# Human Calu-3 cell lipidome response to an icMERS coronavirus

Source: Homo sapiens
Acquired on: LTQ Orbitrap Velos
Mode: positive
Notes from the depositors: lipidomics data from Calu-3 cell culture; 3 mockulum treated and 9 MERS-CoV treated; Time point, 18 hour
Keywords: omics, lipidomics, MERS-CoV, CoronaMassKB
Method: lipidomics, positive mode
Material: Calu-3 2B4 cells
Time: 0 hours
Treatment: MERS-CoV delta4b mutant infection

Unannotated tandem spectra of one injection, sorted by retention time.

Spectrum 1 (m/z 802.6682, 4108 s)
large	183.9947, 520.5549
small	538.5836, 548.6121, 564.6507, 603.6929, 661.7096, 743.7499, 744.7788, 767.1193, 783.8888, 784.8248, 785.8735

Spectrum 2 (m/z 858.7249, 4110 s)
large	184.0236, 717.8405
small	185.0305, 186.0451, 799.8254, 840.9625, 841.9052

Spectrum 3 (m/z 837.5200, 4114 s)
large	463.5453
small	340.0458, 778.7424, 819.1325, 819.9662, 820.5833

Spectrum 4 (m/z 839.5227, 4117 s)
large	340.0621, 341.0027, 342.1450, 445.5202, 447.5441, 463.5571, 464.5508, 762.5866, 779.7230, 780.8484, 792.7560, 822.0250, 822.6658
small	564.6839

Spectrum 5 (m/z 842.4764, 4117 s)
large	184.0734, 495.4412, 597.4873, 842.4766
small	95.0853, 109.1011, 201.1638, 203.1794, 285.2424, 313.2524, 451.4148, 521.4570, 569.4566, 625.5195

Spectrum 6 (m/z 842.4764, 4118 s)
large	495.5244, 521.5277, 569.5735, 597.5551, 625.5895, 825.8087
small	183.9872, 313.2748, 392.3194, 420.4673, 451.4838, 571.4994, 807.7481, 824.8655

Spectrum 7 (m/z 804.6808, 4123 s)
large	184.0042, 533.5123, 547.5495, 605.6851
small	185.0115, 507.5455, 523.5695, 549.6631, 561.6513, 663.7628, 745.7024, 785.8665, 786.8855, 787.8712

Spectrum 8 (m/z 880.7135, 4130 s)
large	184.0257, 535.5422, 820.7899, 821.7814, 863.9504
small	311.3571, 595.5673, 605.7942, 609.5641, 633.7719, 635.5669, 819.8488, 845.8996, 863.0180

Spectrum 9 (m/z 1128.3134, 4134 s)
large	149.0448, 221.0842, 225.0428, 239.0943, 281.0513, 282.0515, 285.0091, 299.0614, 341.0173, 342.0182, 355.0700, 356.0697, 359.0285, 360.0296

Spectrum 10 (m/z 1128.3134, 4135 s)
large	149.0448, 221.0843, 225.0430, 239.0950, 266.9989, 281.0510, 285.0095, 299.0616, 341.0175, 355.0698, 359.0285, 400.9842, 415.0370, 429.0881

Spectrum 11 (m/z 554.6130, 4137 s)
large	535.7645
small	536.7501

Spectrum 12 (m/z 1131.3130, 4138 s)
large	149.0448, 221.0841, 225.0429, 281.0511, 282.0513, 285.0094, 299.0618, 341.0179, 342.0192, 359.0294, 552.6070, 553.6102, 578.6240, 579.6266

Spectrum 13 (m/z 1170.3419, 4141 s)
large	560.5079, 593.8311, 773.5159, 818.4092, 919.8414, 963.9543, 981.3945, 1032.7109, 1047.0797, 1112.0569, 1113.2203, 1135.8876, 1140.9573, 1153.3051

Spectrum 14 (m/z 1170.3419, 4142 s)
large	560.4542, 561.5833, 770.9874, 871.8715, 888.4162, 908.1166, 915.0345, 942.5495, 959.2463, 980.8679, 1110.3662, 1152.1583, 1152.9757, 1154.0387

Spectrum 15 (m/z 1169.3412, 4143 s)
large	560.5574, 582.3345, 879.8626, 914.0576, 940.9796, 1065.0688, 1084.6530, 1109.3147, 1133.2531, 1151.1719
small	531.4233, 545.5173, 577.7597, 908.4514

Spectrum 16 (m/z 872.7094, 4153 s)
large	183.9682, 525.5900, 526.5434, 545.5742, 617.6031, 645.6218, 854.9052, 855.8294
small	524.6179, 573.5712, 575.6496, 600.5868, 601.6044, 854.0209

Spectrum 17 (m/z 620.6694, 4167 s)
large	284.3104, 312.3790
small	602.7640, 603.8033

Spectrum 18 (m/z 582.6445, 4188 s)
large	268.3007, 269.3041, 296.3321, 297.3353, 324.3636, 325.3665, 352.3949, 353.3982, 563.6335, 564.6376, 582.6467
small	298.3387, 326.3701, 354.4012

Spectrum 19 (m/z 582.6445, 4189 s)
large	564.1000
small	268.9480, 270.0030, 296.7949, 297.8436, 324.7139, 325.8223, 352.8305, 353.8636

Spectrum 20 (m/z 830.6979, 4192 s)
large	183.9823
small	527.6835, 548.5622, 573.5730, 574.5793, 575.6830, 576.6821, 601.5967, 602.6817, 689.7781, 811.8527, 812.9219

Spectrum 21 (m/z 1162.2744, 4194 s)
large	580.8253, 581.7549, 582.7158

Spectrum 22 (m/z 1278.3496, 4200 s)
large	280.9940, 324.9539, 341.0724, 341.9923, 355.0792, 356.0237, 357.0786, 429.0826, 430.1122, 431.1551, 503.1132, 504.1792, 505.1284
small	1260.3348

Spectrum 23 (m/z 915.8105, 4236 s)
large	95.0852, 102.9952, 104.8723, 109.1006, 184.0740, 191.0710, 235.9741, 351.2322, 434.0385, 565.5148, 587.5195, 645.4761, 659.5043, 711.7242

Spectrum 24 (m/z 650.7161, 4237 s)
large	633.0107, 633.8151
small	139.0326, 153.0717, 197.2160, 300.3719, 632.2004

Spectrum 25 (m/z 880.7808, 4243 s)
large	597.6330, 598.6407, 599.6291, 600.6558, 601.6423, 623.6499, 624.6647, 625.6680, 626.6802
small	574.6736, 578.6508, 596.6174, 602.6506, 627.6393

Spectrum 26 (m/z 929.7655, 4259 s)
large	578.6134, 579.6271, 601.6259, 628.6558, 629.6580, 645.5772, 655.6322, 673.6105, 911.8706, 912.8947
small	577.5701, 630.6778, 654.6736, 656.6324

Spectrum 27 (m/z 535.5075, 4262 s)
large	121.0485, 123.1176, 135.0467, 137.1083, 155.1207, 163.1775, 225.1931, 237.2457, 263.2714, 281.2467, 289.2635, 295.2885, 307.2987, 517.5536

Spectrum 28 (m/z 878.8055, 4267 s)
large	577.5897, 578.6331, 579.6034, 604.6432, 605.6295, 861.8538
small	550.6887, 603.6532, 606.6368, 860.8834

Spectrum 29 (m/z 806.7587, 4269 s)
large	184.0733, 267.2682
small	124.9999, 185.0768, 186.0778, 239.2401, 268.2721

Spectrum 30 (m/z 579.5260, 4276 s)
large	239.2658, 240.2522, 247.2774, 248.2679, 265.2846, 266.2842, 267.2832, 313.3459, 314.3475, 321.3645, 322.3482
small	135.0937, 137.0778, 151.1048

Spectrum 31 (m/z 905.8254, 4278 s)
large	604.6328, 605.6218, 606.6145, 888.9017
small	578.6078, 579.6712, 601.6163, 603.6487, 607.6896, 621.5067, 632.6906, 649.6414, 887.9460, 905.8304

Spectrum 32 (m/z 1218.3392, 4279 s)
large	609.1117, 609.8642, 610.6965

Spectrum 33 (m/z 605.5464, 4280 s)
large	605.5461
small	95.0852, 97.1009, 109.1010, 111.1167, 121.1010, 123.1167, 135.1168, 137.1324, 149.1324, 247.2421, 265.2524, 266.2557, 267.2697

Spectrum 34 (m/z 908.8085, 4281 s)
large	563.6349, 625.6576, 626.6303, 651.6631, 891.8601
small	311.2976, 599.6265, 603.6679, 604.6483, 609.6489, 623.6329, 627.6215, 635.6772, 649.6244

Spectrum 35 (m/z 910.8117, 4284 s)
large	184.0732, 221.2782, 282.0611, 285.9752, 313.2533, 603.5309, 604.5398, 605.5422, 606.5476, 625.5132, 626.5221, 627.5250, 628.5305, 798.8524

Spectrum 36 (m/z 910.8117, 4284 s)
large	563.6575, 564.6666, 565.6484, 625.6244, 626.6702, 627.6479, 652.6606, 653.6612, 893.9257
small	610.6409, 611.6576, 628.6834, 651.6442, 892.9418

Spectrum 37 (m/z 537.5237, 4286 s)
large	141.1614, 155.1087, 169.1950, 225.2246, 239.1834, 263.2848, 281.2296, 297.2000, 504.0958, 519.9090
small	99.1083, 127.1021, 282.1782, 299.3038

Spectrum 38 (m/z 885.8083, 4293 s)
large	537.5845, 538.5834, 612.6306, 868.0927, 868.8714
small	564.6149, 579.6213, 601.5988, 603.6143, 611.6084, 625.6281, 626.6057, 628.6321, 629.6617

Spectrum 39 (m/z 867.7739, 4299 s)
large	313.3176, 537.6564, 538.6627, 611.6880, 612.6971, 625.6583
small	295.2714, 314.3063, 369.3520, 626.6509, 627.6874, 628.6646, 849.9436, 850.9313

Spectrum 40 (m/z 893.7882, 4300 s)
large	313.2652, 563.6310, 592.6481, 593.6498, 594.6328, 611.6434, 651.6398
small	578.6189, 579.6913, 591.6453, 619.6823, 653.6594, 875.8834, 876.9357

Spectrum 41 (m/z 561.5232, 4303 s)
large	149.1243, 289.2833, 295.3053, 307.2940, 543.6168
small	121.0304, 123.0428, 135.0944, 137.0219, 151.1176, 163.1446, 177.1154, 219.2638, 237.1898

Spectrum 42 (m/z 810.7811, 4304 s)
large	184.0733, 537.4860
small	109.1010, 150.8471, 353.2697, 354.6627, 528.7636, 565.5159, 669.2568, 746.6911

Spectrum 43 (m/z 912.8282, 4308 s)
large	564.6903, 565.7052, 627.6734, 628.7728, 629.6931, 655.7782, 895.0664, 895.9808
small	563.6810, 579.7020, 600.7231, 601.6782, 612.6988, 613.7938

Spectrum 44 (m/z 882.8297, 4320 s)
large	579.6227, 599.5948, 601.5972, 627.6268
small	573.5619, 577.6144, 580.6337, 581.6211, 582.6278, 583.6218, 605.6700, 607.6429, 608.6580, 609.6383

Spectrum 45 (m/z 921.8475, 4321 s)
large	311.2358, 577.6747, 589.6465, 591.6444, 592.6667, 593.6960, 605.7246, 620.6638, 621.6660, 622.7518, 639.7513, 865.8917, 904.0741, 905.0242

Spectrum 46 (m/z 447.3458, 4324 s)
large	85.0865, 99.0786, 141.0675, 289.1303, 307.2097
small	148.9871, 429.4502, 431.2484

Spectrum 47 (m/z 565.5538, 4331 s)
large	113.1332, 127.1364, 137.1536, 141.1318, 155.1749, 169.1524, 183.1823, 225.2821, 239.1879, 281.2540, 291.3019, 297.3652, 547.4630, 548.5226

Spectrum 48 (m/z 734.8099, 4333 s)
large	717.0215, 717.8188
small	167.0681, 169.1512, 183.1615, 183.9811, 197.1922, 356.3710, 370.4170, 715.8681

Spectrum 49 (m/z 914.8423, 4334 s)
large	95.0853, 97.1013, 123.1175, 184.0725, 289.2525, 290.2531, 337.8775, 402.1501, 547.7026, 555.4994, 630.5581, 791.9053, 889.3431, 914.8334

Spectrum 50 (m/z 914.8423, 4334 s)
large	565.6725, 566.6511, 567.6305, 897.9174
small	564.6515, 612.6064, 613.6392, 629.6492, 630.6407, 640.6865, 641.7393, 654.7151, 655.6380, 897.1489

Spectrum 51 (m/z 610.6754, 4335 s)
large	591.8775, 610.6830
small	592.8916

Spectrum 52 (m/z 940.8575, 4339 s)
large	592.6608, 593.6435, 923.2006, 923.9261
small	315.3217, 591.6633, 607.6770, 639.6608, 640.6491, 641.6548, 653.6505, 655.6423, 656.6678, 921.9639

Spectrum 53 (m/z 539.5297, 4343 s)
large	300.3480, 301.3464
small	98.9512, 155.1401, 169.1791, 225.1396, 282.2865, 283.3268, 297.3713, 298.3384, 521.6485

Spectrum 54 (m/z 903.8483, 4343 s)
large	603.6374, 604.6153, 886.8532
small	576.5657, 577.6808, 580.7076, 601.6970, 602.7297, 605.6668, 606.7353, 630.6964, 632.6738, 886.1160

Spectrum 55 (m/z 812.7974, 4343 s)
large	184.0734
small	97.9247, 109.1020, 143.8826, 155.9088, 171.8569, 501.5740, 527.0123, 609.0573

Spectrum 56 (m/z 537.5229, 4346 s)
large	127.0817, 141.1012, 155.1447, 169.2170, 239.2213, 263.3010, 281.2666, 297.2771
small	99.1075, 113.1447, 137.1098, 183.1478, 257.2561, 309.3335

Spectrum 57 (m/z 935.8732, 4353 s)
large	578.6604, 579.6874, 605.7199, 606.7003, 607.7056, 608.7131, 632.7252, 633.7321, 634.7642, 635.7213, 636.7244, 661.7266, 918.0675, 919.0146

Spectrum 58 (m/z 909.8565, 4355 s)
large	579.6622, 580.6443, 606.6816, 607.6805, 608.6638, 609.6745, 610.6674, 635.6874, 636.6807
small	578.6006, 581.6198, 605.6536, 634.6723, 892.9974

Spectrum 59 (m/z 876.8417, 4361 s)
large	577.5967, 603.6267, 859.8546
small	549.5770, 563.6055, 575.5915, 579.6597, 591.7035, 605.6495, 858.7325

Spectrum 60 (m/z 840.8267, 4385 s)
large	552.7504, 566.5347, 567.6303, 753.8301, 781.1290, 822.8901, 823.5074, 824.2224
small	356.4127, 538.5327, 672.3124, 781.8799, 804.8491, 805.7933
